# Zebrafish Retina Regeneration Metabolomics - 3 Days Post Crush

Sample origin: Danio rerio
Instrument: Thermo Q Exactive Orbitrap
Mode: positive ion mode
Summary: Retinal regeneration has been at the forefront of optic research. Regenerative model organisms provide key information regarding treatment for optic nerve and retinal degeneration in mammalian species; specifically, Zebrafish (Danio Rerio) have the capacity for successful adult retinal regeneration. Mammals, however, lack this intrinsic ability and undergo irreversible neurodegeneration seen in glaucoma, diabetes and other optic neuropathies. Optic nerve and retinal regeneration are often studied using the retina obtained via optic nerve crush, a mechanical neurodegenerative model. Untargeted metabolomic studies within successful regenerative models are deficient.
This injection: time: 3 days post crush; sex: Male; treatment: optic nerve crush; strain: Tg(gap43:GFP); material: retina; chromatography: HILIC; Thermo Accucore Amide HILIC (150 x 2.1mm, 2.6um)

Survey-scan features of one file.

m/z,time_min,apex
247.129,7.04,6.3e5
309.088,7.04,5.5e5
223.108,7.04,2.3e5
659.138,7.04,2.3e5
106.087,7.04,2.1e5
148.043,7.04,2.0e5
76.021,7.04,1.5e5
172.072,7.06,1.7e6
248.124,7.06,1.5e6
308.081,7.06,5.4e5
352.055,7.06,4.9e5
230.113,7.06,3.7e5
440.177,7.06,2.7e5
308.103,7.06,1.9e5
255.145,7.06,1.4e5
281.153,7.08,1.9e5
184.027,7.08,1.3e5
218.113,7.09,1.2e6
389.178,7.09,4.0e5
228.171,7.09,2.7e5
305.228,7.09,2.6e5
170.100,7.09,2.1e5
366.132,7.09,1.7e5
189.087,7.09,1.4e5
207.097,7.11,1.2e6
265.139,7.11,4.8e5
656.138,7.11,3.7e5
261.144,7.11,3.1e5
696.117,7.11,2.6e5
678.120,7.11,1.9e5
237.090,7.11,1.7e5
275.135,7.11,1.5e5
270.100,7.13,1.9e6
288.065,7.13,8.3e5
697.101,7.13,3.3e5
325.106,7.13,1.9e5
718.099,7.13,1.6e5
565.032,7.13,1.4e5
265.085,7.15,1.9e6
205.082,7.15,5.3e5
